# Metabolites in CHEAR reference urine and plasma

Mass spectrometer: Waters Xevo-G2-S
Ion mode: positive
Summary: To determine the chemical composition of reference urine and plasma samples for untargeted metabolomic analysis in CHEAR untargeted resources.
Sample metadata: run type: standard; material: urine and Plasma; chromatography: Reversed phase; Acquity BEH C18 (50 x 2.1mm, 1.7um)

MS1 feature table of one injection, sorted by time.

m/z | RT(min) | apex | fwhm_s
266.925 | 4.09 | 2.1e2 | 9
102.535 | 4.09 | 1.9e2 | 10
190.978 | 4.09 | 1.4e2 | 10
158.004 | 4.11 | 4.5e2 | 7
451.807 | 4.11 | 2.3e2 | 13
158.011 | 4.11 | 1.9e2 | 8
186.979 | 4.13 | 4.7e2 | 21
609.411 | 4.13 | 4.5e2 | 4
293.858 | 4.13 | 4.0e2 | 23
614.355 | 4.13 | 2.0e2 | 7
312.874 | 4.13 | 1.9e2 | 8
201.986 | 4.13 | 1.7e2 | 5
176.962 | 4.13 | 1.4e2 | 14
629.309 | 4.13 | 1.4e2 | 6
470.811 | 4.13 | 1.3e2 | 9
219.985 | 4.14 | 4.9e2 | 12
156.965 | 4.14 | 4.5e2 | 22
284.915 | 4.14 | 3.2e2 | 24
176.950 | 4.14 | 1.9e2 | 11
494.797 | 4.14 | 1.6e2 | 10
195.991 | 4.14 | 1.6e2 | 10
122.550 | 4.16 | 3.5e2 | 21
90.527 | 4.16 | 2.5e2 | 14
186.018 | 4.16 | 2.3e2 | 14
176.975 | 4.16 | 2.2e2 | 5
174.947 | 4.16 | 2.2e2 | 7
331.896 | 4.16 | 2.0e2 | 17
513.818 | 4.16 | 1.9e2 | 12
217.112 | 4.16 | 1.7e2 | 4
408.851 | 4.16 | 1.5e2 | 11
184.005 | 4.16 | 1.3e2 | 8
200.982 | 4.18 | 4.6e2 | 8
159.957 | 4.18 | 4.3e2 | 12
183.983 | 4.18 | 3.3e2 | 17
141.990 | 4.18 | 3.1e2 | 16
286.912 | 4.18 | 2.4e2 | 6
259.886 | 4.18 | 2.0e2 | 6
291.025 | 4.18 | 1.4e2 | 7
205.967 | 4.19 | 4.2e2 | 11
312.864 | 4.19 | 3.0e2 | 12
494.791 | 4.19 | 2.4e2 | 9
179.011 | 4.21 | 4.1e2 | 12
194.119 | 4.21 | 4.0e2 | 6
149.954 | 4.21 | 3.6e2 | 18
279.110 | 4.21 | 2.8e2 | 10
305.155 | 4.21 | 2.6e2 | 7
278.892 | 4.21 | 2.2e2 | 5
281.910 | 4.21 | 1.2e2 | 7
177.973 | 4.23 | 5.3e2 | 8
201.993 | 4.23 | 2.9e2 | 11
172.961 | 4.24 | 4.9e2 | 19
135.993 | 4.24 | 4.4e2 | 16
144.992 | 4.24 | 3.7e2 | 10
201.972 | 4.24 | 2.7e2 | 9
144.982 | 4.24 | 2.4e2 | 12
225.906 | 4.24 | 1.2e2 | 8
303.870 | 4.26 | 4.9e2 | 9
564.361 | 4.26 | 2.2e2 | 7
266.947 | 4.26 | 2.0e2 | 17
393.210 | 4.26 | 2.0e2 | 19
403.829 | 4.26 | 1.1e2 | 9
290.034 | 4.28 | 4.9e2 | 9
286.868 | 4.28 | 3.6e2 | 12
296.028 | 4.28 | 3.4e2 | 6
286.906 | 4.28 | 3.2e2 | 12
392.806 | 4.28 | 3.1e2 | 12
557.257 | 4.28 | 1.7e2 | 6
177.960 | 4.30 | 3.9e2 | 14
140.990 | 4.30 | 3.9e2 | 11
392.835 | 4.30 | 2.3e2 | 8
176.927 | 4.30 | 1.6e2 | 8
293.857 | 4.31 | 4.4e2 | 5
312.008 | 4.31 | 3.1e2 | 23
143.979 | 4.31 | 2.7e2 | 5
122.544 | 4.31 | 2.6e2 | 10
176.971 | 4.31 | 2.2e2 | 11
190.974 | 4.31 | 1.8e2 | 10
180.993 | 4.31 | 1.5e2 | 8
156.967 | 4.33 | 5.2e2 | 9
171.991 | 4.33 | 4.2e2 | 18
149.952 | 4.33 | 3.6e2 | 13
287.895 | 4.33 | 3.1e2 | 9
337.099 | 4.33 | 3.0e2 | 6
199.991 | 4.33 | 2.2e2 | 12
194.110 | 4.33 | 2.2e2 | 11
201.988 | 4.33 | 1.9e2 | 9
154.991 | 4.33 | 1.6e2 | 9
556.245 | 4.35 | 4.2e2 | 9
288.922 | 4.35 | 4.1e2 | 7
186.022 | 4.35 | 3.3e2 | 9
159.970 | 4.35 | 3.2e2 | 9
213.108 | 4.35 | 2.8e2 | 4
98.985 | 4.35 | 2.7e2 | 5
238.926 | 4.35 | 2.2e2 | 9
140.964 | 4.35 | 1.8e2 | 10
90.525 | 4.37 | 4.4e2 | 8
167.028 | 4.37 | 3.4e2 | 8
236.953 | 4.37 | 3.3e2 | 7
144.987 | 4.37 | 2.6e2 | 9
284.892 | 4.37 | 2.4e2 | 11
